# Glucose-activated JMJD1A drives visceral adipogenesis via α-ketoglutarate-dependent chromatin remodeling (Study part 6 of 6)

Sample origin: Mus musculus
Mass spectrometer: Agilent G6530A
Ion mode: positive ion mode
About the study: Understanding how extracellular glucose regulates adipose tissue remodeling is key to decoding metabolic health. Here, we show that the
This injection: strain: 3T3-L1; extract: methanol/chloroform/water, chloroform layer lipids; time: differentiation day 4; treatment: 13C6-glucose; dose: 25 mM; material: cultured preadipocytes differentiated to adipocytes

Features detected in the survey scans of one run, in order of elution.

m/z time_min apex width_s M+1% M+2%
365.358 9.96 3.9e2 54 - -
404.235 9.98 2.6e2 14 - -
576.504 9.98 2.5e2 10 - -
924.013 9.98 2.4e2 26 - -
743.591 9.98 2.3e2 8 - -
493.424 10.01 3.7e2 11 - -
150.025 10.01 2.4e2 16 - -
1480.055 10.02 5.3e2 7 102 57
1510.076 10.02 4.5e2 6 81 44
768.559 10.02 3.4e2 13 45 -
1524.094 10.02 3.2e2 23 - -
241.220 10.02 2.5e2 5 - -
1554.141 10.03 6.1e2 6 82 49
678.505 10.03 2.5e2 11 45 -
843.603 10.03 2.2e2 8 - -
1530.134 10.04 5.3e2 11 90 34
1469.064 10.04 3.1e2 9 - -
1525.108 10.05 2.4e2 11 - -
842.605 10.06 5.0e2 6 - -
843.619 10.06 3.1e2 4 - -
1500.092 10.06 2.4e2 14 - -
753.519 10.06 2.3e2 7 - -
1486.073 10.07 5.3e2 8 104 61
1456.025 10.07 4.8e2 7 128 -
1438.026 10.07 3.4e2 8 - -
806.614 10.07 3.4e2 7 - -
1468.069 10.07 2.9e2 7 - -
1480.074 10.08 5.0e2 4 - -
174.127 10.08 3.6e2 43 - -
133.087 10.08 2.4e2 20 - -
199.170 10.10 3.4e2 10 - -
311.258 10.10 3.3e2 6 - -
854.056 10.10 3.1e2 33 - -
209.201 10.10 3.0e2 10 - -
114.109 10.10 2.5e2 8 - -
778.577 10.10 2.2e2 5 - -
219.176 10.10 2.2e2 15 - -
1456.046 10.11 6.2e2 9 - -
686.512 10.11 3.1e2 8 - -
283.258 10.11 2.8e2 6 - -
406.218 10.11 2.2e2 25 - -
172.097 10.11 2.2e2 10 - -
1525.086 10.12 2.6e2 7 - -
188.133 10.12 2.6e2 20 - -
362.340 10.12 2.4e2 42 - -
141.113 10.12 2.3e2 5 - -
721.571 10.13 6.1e2 7 - -
136.062 10.13 4.1e2 29 - -
825.582 10.13 3.3e2 9 - -
780.578 10.13 2.8e2 7 - -
237.180 10.13 2.8e2 7 - -
168.123 10.13 2.3e2 13 - -
1489.091 10.13 2.2e2 14 - -
387.274 10.14 3.6e2 25 - -
100.114 10.14 2.6e2 6 - -
778.565 10.14 2.4e2 11 - -
109.071 10.14 2.4e2 4 - -
313.326 10.14 2.2e2 14 - -
269.220 10.15 3.5e2 6 - -
253.188 10.15 3.0e2 11 - -
1483.126 10.16 2.5e2 3 - -
184.075 10.16 2.4e2 6 - -
1481.121 10.17 4.5e2 7 - -
797.580 10.17 3.9e2 9 - -
524.501 10.17 3.7e2 7 - -
1465.150 10.17 3.6e2 7 - -
207.159 10.17 3.6e2 32 - -
448.286 10.17 2.1e2 13 - -
284.294 10.18 6.2e2 42 - -
797.590 10.18 4.0e2 5 - -
506.487 10.18 2.8e2 10 - -
756.548 10.18 2.7e2 14 - -
818.593 10.18 2.6e2 15 - -
824.580 10.20 5.8e2 9 - -
710.510 10.20 5.6e2 9 - -
1450.101 10.20 4.6e2 10 - -
868.636 10.20 3.2e2 11 50 -
1452.122 10.21 6.9e2 7 60 -
1480.118 10.21 5.2e2 8 - -
296.239 10.21 5.0e2 6 - -
188.127 10.21 2.5e2 5 - -
205.145 10.21 2.5e2 15 - -
775.592 10.22 6.9e2 10 - -
509.501 10.22 6.0e2 7 39 -
1518.136 10.22 5.4e2 11 96 -
1466.139 10.22 4.5e2 7 60 -
296.243 10.22 3.8e2 29 - -
142.121 10.22 3.8e2 17 - -
225.133 10.22 3.4e2 17 - -
311.315 10.22 3.3e2 11 - -
255.232 10.22 2.9e2 27 - -
172.146 10.23 5.1e2 98 - -
820.585 10.23 4.9e2 9 60 -
1525.110 10.23 2.9e2 7 - -
519.440 10.24 4.4e2 6 32 -
800.577 10.24 3.9e2 11 - -
116.109 10.24 3.7e2 5 - -
1476.098 10.25 3.9e2 9 86 -
1438.079 10.26 7.3e2 6 64 43
1500.096 10.26 6.3e2 9 93 -
